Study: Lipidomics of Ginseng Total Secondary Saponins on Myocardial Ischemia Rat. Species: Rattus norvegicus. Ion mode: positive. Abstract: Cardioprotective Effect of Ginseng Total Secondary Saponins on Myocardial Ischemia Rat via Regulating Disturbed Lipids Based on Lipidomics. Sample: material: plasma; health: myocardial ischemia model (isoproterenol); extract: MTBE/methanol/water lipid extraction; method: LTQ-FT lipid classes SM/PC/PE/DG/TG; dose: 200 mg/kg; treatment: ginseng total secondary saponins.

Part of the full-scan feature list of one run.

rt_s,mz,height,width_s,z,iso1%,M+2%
928,927.811,5.3e4,7,-,-,-
928,949.796,4.3e4,11,-,-,-
928,766.559,3.4e4,10,-,-,-
929,898.786,1.1e6,9,1,59,20
929,924.801,9.7e5,20,1,66,-
929,793.599,2.9e4,10,-,-,-
930,929.757,4.0e4,13,-,-,-
930,919.716,2.4e4,5,-,-,-
931,903.741,4.4e4,8,-,-,-
932,718.538,5.1e4,21,-,-,-
935,680.515,5.7e4,10,-,-,-
936,976.833,5.0e4,10,-,-,-
938,696.538,2.5e5,9,1,35,-
939,810.626,7.2e4,18,-,-,-
940,828.788,4.4e4,7,-,-,-
941,437.400,4.5e4,8,-,-,-
942,874.785,6.1e6,10,1,57,18
942,848.770,1.3e6,11,1,52,17
942,901.805,8.5e5,11,-,-,-
942,437.393,1.4e5,9,-,-,-
942,879.741,1.1e5,13,1,71,-
942,900.763,6.4e4,9,-,-,-
943,827.786,1.0e5,9,-,-,-
943,926.800,1.7e5,6,-,-,-
944,900.801,1.3e6,11,-,-,-
944,902.808,2.7e5,7,-,-,-
944,815.581,6.7e4,22,-,-,-
944,874.827,4.7e4,8,-,-,-
944,901.766,4.3e4,8,-,-,-
945,701.493,2.4e5,85,1,41,-
950,927.820,3.1e5,18,-,-,-
950,872.770,4.2e4,26,-,-,-
952,403.233,9.3e4,23,-,-,-
953,811.628,2.0e4,5,-,-,-
955,952.833,1.3e5,16,1,52,28
955,928.823,9.5e4,14,-,-,-
955,931.773,2.5e4,11,-,-,-
955,896.771,1.9e4,5,-,-,-
956,888.801,1.5e5,9,1,69,20
957,862.786,1.3e5,10,1,78,-
957,836.770,5.4e4,7,1,57,-
957,914.817,3.8e4,5,1,63,-
957,922.785,2.2e4,12,-,-,-
958,810.755,4.3e4,6,-,-,-
958,766.559,3.1e4,25,-,-,-
959,926.817,4.1e5,18,-,-,-
960,703.501,2.0e4,12,-,-,-
962,978.849,2.3e4,10,-,-,-
965,810.600,2.0e4,13,-,-,-
966,935.862,3.2e4,6,-,-,-
966,758.570,2.8e4,12,-,-,-
966,471.270,2.3e4,8,-,-,-
967,898.786,1.9e4,5,-,-,-
969,934.858,4.6e4,6,-,-,-
971,719.541,2.4e4,9,-,-,-
972,442.389,3.6e4,8,-,-,-
974,902.817,1.0e6,11,1,59,19
974,928.833,3.1e5,11,1,78,29
974,824.770,1.3e5,10,1,50,-
974,881.757,7.8e4,14,1,68,-
975,876.801,2.3e6,10,1,62,18
975,850.786,5.4e5,11,1,59,17
975,927.812,9.1e4,5,-,-,-
975,438.400,5.5e4,7,-,-,-
975,908.775,3.7e4,7,-,-,-
976,897.730,3.7e4,12,-,-,-
976,793.600,3.0e4,15,-,-,-
978,438.902,2.9e4,10,-,-,-
979,879.810,8.7e4,10,-,-,-
979,898.732,2.5e4,5,-,-,-
981,459.322,2.3e4,14,-,-,-
983,860.806,3.9e4,12,-,-,-
986,834.791,2.9e4,8,-,-,-
989,861.810,2.1e4,11,-,-,-
991,916.833,7.1e4,14,1,61,-
991,942.848,3.2e4,6,-,-,-
991,869.833,2.1e5,8,1,68,18
991,890.817,1.1e5,13,1,61,18
991,864.802,8.2e4,12,1,67,-
991,873.774,2.0e4,18,-,-,-
992,936.874,8.5e4,8,1,52,23
992,954.849,5.1e4,12,1,72,-
992,838.786,4.9e4,13,-,-,-
992,980.863,1.9e4,16,-,-,-
997,425.215,2.4e4,20,-,-,-
998,872.770,3.1e4,17,-,-,-
998,786.600,2.4e4,9,-,-,-
998,762.528,1.9e4,11,-,-,-
999,471.270,2.6e4,16,-,-,-
999,1006.881,1.8e4,11,-,-,-
1001,767.562,2.4e4,20,-,-,-
1004,719.541,3.5e4,36,-,-,-
1004,912.874,2.8e4,9,1,68,-
1005,786.602,2.2e4,6,-,-,-
1006,798.587,1.8e4,13,-,-,-
1010,904.833,3.9e5,12,1,70,22
1010,878.817,3.6e5,12,1,60,22
1010,930.848,2.5e5,12,1,57,16
1010,956.865,1.2e5,13,1,67,19
1010,936.874,6.9e4,11,1,50,-
1010,982.880,4.2e4,10,-,-,-
1011,852.801,1.1e5,11,-,-,-
1013,815.581,3.0e4,13,-,-,-
1013,883.772,3.0e4,12,-,-,-
1013,909.788,2.5e4,10,-,-,-
1013,442.389,1.9e4,23,-,-,-
1014,857.833,2.9e5,12,1,57,16
1014,853.804,7.0e4,12,1,36,-
1015,862.788,1.8e4,7,-,-,-
1021,876.803,2.1e4,7,-,-,-
1022,767.562,2.2e4,23,-,-,-
1024,888.838,3.8e4,10,-,-,-
1024,889.841,3.6e4,8,-,-,-
1025,862.822,4.7e4,13,1,68,-
1028,425.215,1.9e4,12,-,-,-
1030,918.848,6.6e4,14,1,77,31
1030,892.833,5.2e4,10,1,78,-
1030,866.817,3.6e4,15,-,-,-
1032,944.864,4.2e4,9,1,67,-
1033,983.884,3.0e4,9,-,-,-
1033,867.820,1.8e4,9,-,-,-
1035,970.879,2.7e4,7,-,-,-
1036,758.569,3.2e4,28,-,-,-
1038,442.389,2.0e4,11,-,-,-
1040,425.215,2.4e4,17,-,-,-
1045,888.874,2.1e4,7,-,-,-
1051,1010.911,2.9e4,9,-,-,-
1052,958.880,1.9e5,14,1,66,21
1052,403.233,4.3e4,49,-,-,-
1053,932.864,1.7e5,14,1,64,-
1053,906.849,1.4e5,13,1,69,-
1054,984.895,1.0e5,14,1,62,23
1055,880.833,8.5e4,11,1,66,-
1055,908.855,3.0e4,11,-,-,-
1058,798.588,1.8e4,6,-,-,-
1067,890.854,3.3e4,15,-,-,-
1069,921.867,2.8e4,16,-,-,-
1070,972.896,3.3e4,15,-,-,-
1075,920.864,4.9e4,13,-,-,-
1075,894.848,3.6e4,7,1,34,-
1075,973.899,2.6e4,16,-,-,-
1075,920.771,1.9e4,21,-,-,-
1076,1010.912,3.1e4,9,1,56,-
1077,946.880,5.2e4,14,1,69,28
1077,874.786,2.4e4,14,-,-,-
1089,782.569,2.1e4,7,-,-,-
1090,1012.928,4.1e4,17,1,67,-
1094,960.896,1.2e5,16,1,71,34
1094,934.880,9.2e4,16,1,77,18
1096,986.911,1.3e5,15,1,70,21
1100,908.864,3.7e4,13,-,-,-
1103,471.270,1.9e4,30,-,-,-
1109,786.600,2.6e4,26,-,-,-
1113,425.215,2.8e4,14,-,-,-
1115,975.915,2.3e4,17,-,-,-
1116,1000.928,1.9e4,13,-,-,-
1118,974.911,3.4e4,18,-,-,-
1120,948.896,4.3e4,13,1,63,-
1122,922.880,2.5e4,12,1,65,-
1132,425.215,3.0e4,24,-,-,-
1139,1014.943,5.5e4,15,1,61,-
1140,988.927,9.8e4,15,1,62,-
1144,990.934,2.4e4,14,-,-,-
1145,962.912,8.7e4,12,1,73,-
1146,702.497,4.0e4,78,-,-,-
1146,936.896,3.0e4,16,1,72,-
1155,403.233,3.3e4,46,-,-,-
1162,793.599,2.4e4,53,-,-,-
1163,1002.943,2.3e4,14,-,-,-
1166,976.927,2.8e4,13,1,73,-
1169,403.233,3.7e4,42,-,-,-
1169,950.912,1.8e4,12,1,79,-
1187,1016.958,3.4e4,14,1,70,-
1188,1042.974,2.7e4,16,1,65,-
1189,995.974,1.8e5,12,1,62,27
1193,964.928,2.4e4,12,-,-,-
1193,990.943,5.0e4,14,1,65,-
1211,403.233,3.8e4,8,-,-,-
1221,420.259,2.3e4,49,-,-,-
1235,767.562,2.3e4,25,-,-,-
1238,1044.990,2.0e4,18,1,85,-
1245,758.569,3.1e4,56,-,-,-
1260,425.215,3.6e4,24,-,-,-
1283,786.600,3.2e4,25,-,-,-
1336,403.233,3.2e4,89,-,-,-
1341,420.259,2.5e4,6,-,-,-
1342,471.270,1.8e4,26,-,-,-
1384,425.215,3.7e4,99,-,-,-
